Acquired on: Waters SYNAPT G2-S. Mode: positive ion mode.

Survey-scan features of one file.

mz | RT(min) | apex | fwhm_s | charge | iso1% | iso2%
816.5039 | 11.74 | 6.3e2 | 40 | - | - | -
845.5435 | 11.74 | 6.3e2 | 28 | - | - | -
824.5699 | 11.74 | 6.2e2 | 61 | - | - | -
750.5114 | 11.74 | 6.2e2 | 35 | - | - | -
728.5364 | 11.74 | 6.2e2 | 25 | - | - | -
251.0460 | 11.74 | 4.3e2 | 49 | - | - | -
797.5823 | 11.74 | 3.3e2 | 25 | - | - | -
773.5814 | 11.80 | 1.0e3 | 56 | - | - | -
759.5868 | 11.80 | 8.3e2 | 28 | - | - | -
783.4376 | 11.80 | 7.0e2 | 35 | - | - | -
824.5505 | 11.80 | 4.5e2 | 28 | - | - | -
643.4628 | 11.80 | 3.9e2 | 16 | - | - | -
809.4439 | 11.87 | 9.8e2 | 16 | - | - | -
828.0430 | 11.87 | 5.6e2 | 28 | - | - | -
149.0824 | 11.87 | 5.0e2 | 78 | - | - | -
792.4857 | 11.93 | 1.0e3 | 45 | 1 | 71 | 73
746.5711 | 11.93 | 8.4e2 | 40 | - | - | -
820.5237 | 11.93 | 8.3e2 | 23 | - | - | -
772.5926 | 11.93 | 7.3e2 | 43 | 1 | 63 | -
144.0808 | 11.93 | 4.5e2 | 89 | - | - | -
799.5614 | 11.93 | 3.6e2 | 81 | - | - | -
746.5638 | 12.01 | 9.8e2 | 53 | 1 | 44 | -
812.5137 | 12.01 | 9.5e2 | 52 | 1 | 54 | -
728.5175 | 12.01 | 5.2e2 | 25 | - | - | -
820.5418 | 12.01 | 4.3e2 | 43 | - | - | -
784.4989 | 12.01 | 4.3e2 | 40 | - | - | -
826.5910 | 12.01 | 3.8e2 | 33 | - | - | -
282.2780 | 12.01 | 3.1e2 | 43 | - | - | -
338.3408 | 12.01 | 2.8e2 | 28 | - | - | -
193.1314 | 12.01 | 2.5e2 | 28 | - | - | -
122.0963 | 12.07 | 1.2e3 | 141 | - | - | -
365.1341 | 12.07 | 8.2e2 | 28 | - | - | -
756.5412 | 12.07 | 7.0e2 | 36 | - | - | -
709.5225 | 12.07 | 5.6e2 | 36 | - | - | -
810.5396 | 12.07 | 4.9e2 | 40 | - | - | -
165.1016 | 12.07 | 3.9e2 | 28 | - | - | -
840.0496 | 12.07 | 3.8e2 | 20 | - | - | -
838.5534 | 12.07 | 3.7e2 | 36 | - | - | -
848.5762 | 12.07 | 3.2e2 | 23 | - | - | -
650.4985 | 12.07 | 3.0e2 | 28 | - | - | -
168.1135 | 12.07 | 2.7e2 | 48 | - | - | -
784.4846 | 12.13 | 1.4e3 | 36 | 1 | 47 | -
763.5068 | 12.13 | 1.0e3 | 60 | - | - | -
774.5619 | 12.13 | 9.2e2 | 36 | - | - | -
779.5250 | 12.13 | 7.1e2 | 20 | - | - | -
755.5484 | 12.13 | 6.2e2 | 48 | - | - | -
354.2834 | 12.13 | 5.3e2 | 78 | - | - | -
834.4973 | 12.13 | 4.6e2 | 41 | - | - | -
149.1070 | 12.13 | 4.5e2 | 52 | - | - | -
175.1324 | 12.13 | 4.5e2 | 36 | - | - | -
774.5730 | 12.13 | 4.3e2 | 28 | - | - | -
478.1976 | 12.13 | 3.9e2 | 40 | - | - | -
289.1530 | 12.13 | 3.6e2 | 41 | - | - | -
787.5027 | 12.13 | 3.0e2 | 28 | - | - | -
162.1114 | 12.13 | 2.9e2 | 32 | - | - | -
810.4975 | 12.21 | 1.1e3 | 32 | - | - | -
187.1262 | 12.21 | 6.7e2 | 52 | - | - | -
130.0651 | 12.21 | 6.4e2 | 45 | - | - | -
703.5376 | 12.21 | 6.2e2 | 28 | 1 | 44 | -
712.5450 | 12.21 | 6.1e2 | 25 | - | - | -
790.5748 | 12.21 | 5.8e2 | 25 | - | - | -
139.1233 | 12.21 | 5.3e2 | 85 | - | - | -
761.5672 | 12.21 | 5.3e2 | 23 | - | - | -
705.4982 | 12.21 | 5.0e2 | 61 | - | - | -
647.4905 | 12.21 | 4.8e2 | 33 | - | - | -
456.2153 | 12.21 | 3.9e2 | 20 | - | - | -
826.4665 | 12.21 | 3.7e2 | 20 | - | - | -
781.4917 | 12.21 | 3.3e2 | 36 | - | - | -
194.1285 | 12.21 | 2.8e2 | 48 | - | - | -
157.0838 | 12.21 | 2.7e2 | 28 | - | - | -
755.5359 | 12.26 | 1.5e3 | 45 | - | - | -
789.5128 | 12.26 | 1.0e3 | 28 | - | - | -
777.5204 | 12.26 | 8.4e2 | 45 | - | - | -
837.6166 | 12.26 | 7.8e2 | 43 | 1 | 42 | -
695.5638 | 12.26 | 7.0e2 | 35 | - | - | -
800.4539 | 12.26 | 6.8e2 | 20 | 1 | 42 | -
711.6418 | 12.26 | 3.8e2 | 21 | - | - | -
763.4884 | 12.26 | 3.7e2 | 23 | - | - | -
687.5568 | 12.26 | 3.5e2 | 45 | - | - | -
360.2358 | 12.26 | 3.3e2 | 33 | - | - | -
754.5226 | 12.34 | 1.3e3 | 35 | - | - | -
842.5587 | 12.34 | 8.7e2 | 25 | - | - | -
111.0916 | 12.34 | 8.3e2 | 153 | - | - | -
836.5247 | 12.34 | 8.3e2 | 52 | - | - | -
136.1122 | 12.34 | 7.6e2 | 133 | - | - | -
767.5413 | 12.34 | 4.7e2 | 40 | - | - | -
189.1134 | 12.34 | 4.5e2 | 21 | - | - | -
800.4640 | 12.34 | 3.8e2 | 48 | 1 | 75 | -
772.5448 | 12.34 | 3.7e2 | 56 | - | - | -
837.6065 | 12.34 | 3.4e2 | 35 | - | - | -
830.5043 | 12.40 | 1.4e3 | 20 | - | - | -
722.6419 | 12.40 | 8.5e2 | 32 | - | - | -
717.5048 | 12.40 | 6.2e2 | 33 | - | - | -
810.5057 | 12.40 | 5.8e2 | 25 | - | - | -
165.1144 | 12.40 | 5.4e2 | 21 | - | - | -
716.5339 | 12.40 | 5.4e2 | 40 | - | - | -
370.3514 | 12.40 | 5.3e2 | 40 | - | - | -
114.0918 | 12.40 | 4.9e2 | 81 | - | - | -
326.3744 | 12.40 | 4.5e2 | 15 | - | - | -
790.5639 | 12.40 | 4.2e2 | 25 | - | - | -
841.0447 | 12.40 | 3.8e2 | 36 | - | - | -
774.5893 | 12.40 | 3.0e2 | 25 | - | - | -
147.0913 | 12.40 | 2.7e2 | 25 | - | - | -
847.5362 | 12.48 | 1.1e3 | 15 | - | - | -
796.5447 | 12.48 | 8.7e2 | 28 | - | - | -
791.5364 | 12.48 | 8.3e2 | 20 | - | - | -
742.5196 | 12.48 | 6.2e2 | 48 | - | - | -
742.5371 | 12.48 | 4.7e2 | 43 | - | - | -
785.5764 | 12.54 | 1.2e3 | 48 | - | - | -
806.4463 | 12.60 | 5.1e2 | 33 | - | - | -
807.9989 | 12.60 | 4.8e2 | 52 | 3 | 137 | -
807.8512 | 12.60 | 4.4e2 | 37 | - | - | -
808.4221 | 12.60 | 3.2e2 | 20 | - | - | -
808.0282 | 12.68 | 6.0e2 | 23 | - | - | -
807.8945 | 12.68 | 5.8e2 | 16 | 3 | 157 | -
806.9370 | 12.68 | 2.6e2 | 37 | - | - | -
809.2767 | 12.68 | 2.4e2 | 16 | - | - | -
807.2365 | 12.73 | 5.3e2 | 25 | 2 | 89 | -
807.3136 | 12.73 | 4.9e2 | 28 | - | - | -
806.8467 | 12.73 | 4.9e2 | 33 | 3 | 122 | -
807.0152 | 12.73 | 4.7e2 | 48 | - | - | -
807.4378 | 12.73 | 4.3e2 | 32 | 3 | 107 | -
806.8782 | 12.73 | 4.3e2 | 40 | - | - | -
808.7896 | 12.73 | 4.1e2 | 21 | - | - | -
807.4730 | 12.73 | 3.8e2 | 48 | 2 | 128 | -
808.9852 | 12.73 | 3.5e2 | 28 | - | - | -
809.1904 | 12.73 | 3.4e2 | 32 | - | - | -
808.1269 | 12.81 | 7.8e2 | 28 | - | - | -
807.8286 | 12.81 | 6.4e2 | 41 | 3 | 73 | -
807.9190 | 12.81 | 6.2e2 | 28 | 3 | 118 | -
807.6683 | 12.81 | 5.9e2 | 21 | 2 | 80 | -
807.7184 | 12.81 | 5.7e2 | 33 | 2 | 159 | -
809.0705 | 12.81 | 5.3e2 | 32 | - | - | -
808.1574 | 12.81 | 4.6e2 | 37 | 1 | 42 | -
809.1416 | 12.81 | 3.2e2 | 33 | - | - | -
799.5480 | 12.87 | 6.4e2 | 20 | - | - | -
806.6690 | 12.87 | 6.0e2 | 28 | 2 | 99 | -
813.6816 | 12.87 | 5.1e2 | 72 | - | - | -
769.5338 | 12.87 | 4.5e2 | 40 | - | - | -
807.8798 | 12.87 | 4.1e2 | 20 | 2 | 73 | -
806.7194 | 12.87 | 4.0e2 | 37 | 2 | 94 | -
806.4630 | 12.87 | 3.2e2 | 28 | - | - | -
808.9201 | 12.87 | 2.3e2 | 37 | - | - | -
841.5553 | 12.95 | 1.4e3 | 24 | 2 | 100 | -
830.5013 | 12.95 | 1.1e3 | 20 | - | - | -
815.5399 | 12.95 | 1.1e3 | 41 | - | - | -
837.0337 | 12.95 | 9.2e2 | 15 | - | - | -
807.0385 | 12.95 | 7.8e2 | 41 | - | - | -
807.7034 | 12.95 | 6.0e2 | 40 | 2 | 93 | -
832.5163 | 12.95 | 5.6e2 | 45 | - | - | -
807.2687 | 12.95 | 4.9e2 | 37 | - | - | -
173.0787 | 12.95 | 4.7e2 | 32 | - | - | -
809.0474 | 12.95 | 3.7e2 | 28 | - | - | -
830.1509 | 12.95 | 3.1e2 | 32 | - | - | -
807.2932 | 12.95 | 3.0e2 | 32 | 3 | 151 | -
806.7773 | 12.95 | 2.9e2 | 28 | - | - | -
722.6392 | 13.01 | 1.4e3 | 20 | 1 | 36 | -
171.1491 | 13.01 | 1.2e3 | 78 | - | - | -
199.1809 | 13.01 | 9.5e2 | 20 | - | - | -
279.0917 | 13.01 | 6.7e2 | 20 | - | - | -
125.1070 | 13.01 | 6.4e2 | 33 | - | - | -
273.1671 | 13.01 | 6.0e2 | 24 | - | - | -
808.0967 | 13.01 | 5.7e2 | 45 | - | - | -
822.5475 | 13.01 | 5.1e2 | 15 | - | - | -
326.3780 | 13.01 | 4.5e2 | 28 | - | - | -
785.5643 | 13.01 | 4.5e2 | 24 | - | - | -
808.3194 | 13.01 | 3.9e2 | 45 | - | - | -
138.1032 | 13.01 | 3.8e2 | 28 | - | - | -
808.1893 | 13.01 | 3.2e2 | 15 | - | - | -
836.5193 | 13.01 | 2.7e2 | 32 | - | - | -
829.4758 | 13.01 | 2.5e2 | 20 | - | - | -
125.0822 | 13.07 | 1.0e3 | 32 | - | - | -
179.0632 | 13.07 | 7.6e2 | 37 | - | - | -
808.4640 | 13.07 | 5.3e2 | 20 | - | - | -
837.5505 | 13.07 | 3.4e2 | 20 | - | - | -
808.3596 | 13.07 | 3.1e2 | 45 | 2 | 76 | -
772.5810 | 13.15 | 6.0e2 | 37 | - | - | -
150.1023 | 13.15 | 2.8e2 | 20 | - | - | -
102.1280 | 13.21 | 5.3e2 | 28 | - | - | -
171.0990 | 13.29 | 6.2e2 | 32 | - | - | -
165.1130 | 13.29 | 3.3e2 | 24 | - | - | -
766.5695 | 13.43 | 1.4e3 | 29 | - | - | -
784.2211 | 13.43 | 1.3e3 | 12 | - | - | -
259.8698 | 13.56 | 1.5e3 | 12 | - | - | -
133.0634 | 13.56 | 1.5e3 | 34 | - | - | -
647.5022 | 13.56 | 1.2e3 | 38 | - | - | -
197.9158 | 13.70 | 1.5e3 | 12 | - | - | -
200.8568 | 13.70 | 1.4e3 | 17 | - | - | -
217.1043 | 13.70 | 1.2e3 | 53 | - | - | -
160.9494 | 13.70 | 5.6e2 | 28 | - | - | -
184.8626 | 13.70 | 5.6e2 | 28 | - | - | -
242.8913 | 13.78 | 1.1e3 | 37 | - | - | -
123.0552 | 13.78 | 1.1e3 | 34 | - | - | -
179.0635 | 13.78 | 8.8e2 | 45 | - | - | -
229.8590 | 13.78 | 8.6e2 | 17 | - | - | -
212.8793 | 13.78 | 6.3e2 | 37 | - | - | -
331.8842 | 13.84 | 6.6e2 | 28 | - | - | -
329.8068 | 13.84 | 4.5e2 | 41 | - | - | -
160.9635 | 13.84 | 4.0e2 | 65 | - | - | -
177.1270 | 13.84 | 3.6e2 | 32 | - | - | -
412.7602 | 13.92 | 1.3e3 | 28 | - | - | -
173.8694 | 13.92 | 1.3e3 | 48 | - | - | -
408.7849 | 13.92 | 1.2e3 | 28 | - | - | -
240.3906 | 13.92 | 1.1e3 | 43 | - | - | -
171.4200 | 13.92 | 1.0e3 | 20 | - | - | -
136.4626 | 13.92 | 9.1e2 | 28 | - | - | -
145.9298 | 13.92 | 8.9e2 | 37 | - | - | -
363.7870 | 13.92 | 7.1e2 | 20 | - | - | -
133.9102 | 13.92 | 7.0e2 | 17 | - | - | -
235.8665 | 13.92 | 6.8e2 | 28 | - | - | -
187.4044 | 13.92 | 6.1e2 | 33 | - | - | -
347.8144 | 13.92 | 6.0e2 | 25 | - | - | -
256.8890 | 13.92 | 5.9e2 | 28 | - | - | -
379.7836 | 13.92 | 5.5e2 | 41 | - | - | -
189.8647 | 13.92 | 4.8e2 | 60 | - | - | -
231.8893 | 13.92 | 4.2e2 | 28 | - | - | -
288.8618 | 13.92 | 4.1e2 | 36 | - | - | -
270.8868 | 13.92 | 3.9e2 | 40 | - | - | -
231.9599 | 13.92 | 3.8e2 | 40 | - | - | -
215.8645 | 13.92 | 3.6e2 | 36 | - | - | -
370.8330 | 13.92 | 3.5e2 | 36 | - | - | -
453.7804 | 13.98 | 1.5e3 | 48 | - | - | -
210.4079 | 13.98 | 9.7e2 | 20 | - | - | -
110.9604 | 13.98 | 8.0e2 | 52 | - | - | -
214.8950 | 13.98 | 5.8e2 | 28 | - | - | -
180.4241 | 13.98 | 5.3e2 | 36 | - | - | -
262.3561 | 13.98 | 5.1e2 | 33 | - | - | -
151.9445 | 13.98 | 4.9e2 | 25 | - | - | -
156.9652 | 13.98 | 4.7e2 | 40 | - | - | -
115.9400 | 13.98 | 4.5e2 | 48 | - | - | -
127.4571 | 13.98 | 4.1e2 | 20 | - | - | -
239.8595 | 13.98 | 2.5e2 | 32 | - | - | -
172.8616 | 14.03 | 1.6e3 | 60 | - | - | -
270.9106 | 14.03 | 1.1e3 | 28 | - | - | -
260.8612 | 14.03 | 8.7e2 | 53 | - | - | -
206.9478 | 14.03 | 7.6e2 | 52 | - | - | -
185.8916 | 14.03 | 6.4e2 | 64 | - | - | -
248.3586 | 14.03 | 5.1e2 | 43 | - | - | -
224.9088 | 14.03 | 5.1e2 | 23 | - | - | -
216.8722 | 14.03 | 4.2e2 | 45 | - | - | -
256.8783 | 14.03 | 4.1e2 | 35 | - | - | -
253.8565 | 14.03 | 3.8e2 | 36 | - | - | -
105.9629 | 14.03 | 3.7e2 | 37 | - | - | -
313.8460 | 14.03 | 3.6e2 | 48 | - | - | -
261.8511 | 14.03 | 3.1e2 | 25 | - | - | -
140.9718 | 14.03 | 2.7e2 | 40 | - | - | -
161.4535 | 14.03 | 2.5e2 | 20 | - | - | -
149.9552 | 14.11 | 8.3e2 | 40 | - | - | -
453.7866 | 14.11 | 7.9e2 | 36 | - | - | -
174.8772 | 14.11 | 6.9e2 | 36 | - | - | -
239.3532 | 14.11 | 4.9e2 | 33 | - | - | -
305.8662 | 14.11 | 4.4e2 | 20 | - | - | -
223.8718 | 14.11 | 4.0e2 | 36 | - | - | -
308.8588 | 14.11 | 4.0e2 | 25 | - | - | -
368.8283 | 14.11 | 3.8e2 | 32 | - | - | -
413.7604 | 14.11 | 3.5e2 | 28 | 2 | 78 | -
239.8543 | 14.11 | 2.8e2 | 60 | - | - | -
328.8357 | 14.11 | 2.7e2 | 33 | - | - | -
169.9117 | 14.11 | 2.7e2 | 25 | - | - | -
336.8053 | 14.17 | 6.4e2 | 23 | - | - | -
210.9308 | 14.17 | 5.0e2 | 53 | - | - | -
225.8585 | 14.17 | 4.5e2 | 48 | - | - | -
301.8871 | 14.17 | 3.9e2 | 28 | - | - | -
451.7885 | 14.17 | 3.8e2 | 48 | - | - | -
257.8790 | 14.17 | 3.3e2 | 25 | - | - | -
118.9366 | 14.17 | 3.0e2 | 16 | - | - | -
236.8764 | 14.17 | 2.1e2 | 32 | - | - | -
408.8510 | 14.25 | 7.7e2 | 53 | - | - | -
392.8143 | 14.25 | 7.5e2 | 40 | - | - | -
276.8899 | 14.25 | 6.6e2 | 40 | - | - | -
264.3423 | 14.25 | 3.9e2 | 45 | - | - | -
238.9328 | 14.25 | 3.7e2 | 40 | - | - | -
216.9365 | 14.31 | 6.6e2 | 28 | - | - | -
234.9413 | 14.31 | 6.4e2 | 36 | - | - | -
323.8301 | 14.31 | 3.9e2 | 48 | - | - | -
274.8603 | 14.31 | 3.3e2 | 40 | - | - | -
329.8449 | 14.31 | 2.9e2 | 45 | - | - | -
446.8045 | 14.31 | 2.7e2 | 45 | - | - | -
175.8972 | 14.31 | 2.5e2 | 32 | - | - | -
248.9027 | 14.39 | 6.3e2 | 53 | - | - | -
243.8969 | 14.39 | 5.8e2 | 28 | - | - | -
201.4038 | 14.39 | 3.6e2 | 23 | - | - | -
412.8009 | 14.39 | 2.9e2 | 32 | - | - | -
125.9730 | 14.39 | 2.7e2 | 40 | - | - | -
365.1017 | 14.44 | 5.8e2 | 28 | - | - | -
194.9455 | 14.44 | 4.9e2 | 53 | - | - | -
219.9001 | 14.44 | 4.4e2 | 28 | - | - | -
190.9518 | 14.44 | 4.3e2 | 33 | - | - | -
217.8945 | 14.44 | 3.1e2 | 25 | - | - | -
233.8776 | 14.44 | 2.9e2 | 36 | - | - | -
113.9523 | 14.44 | 2.7e2 | 25 | - | - | -
246.3685 | 14.44 | 2.5e2 | 20 | - | - | -
226.1569 | 14.50 | 1.5e2 | 28 | - | - | -
251.8996 | 14.58 | 1.0e3 | 60 | - | - | -
235.8693 | 14.58 | 3.5e2 | 23 | - | - | -
185.8818 | 14.58 | 2.4e2 | 25 | - | - | -
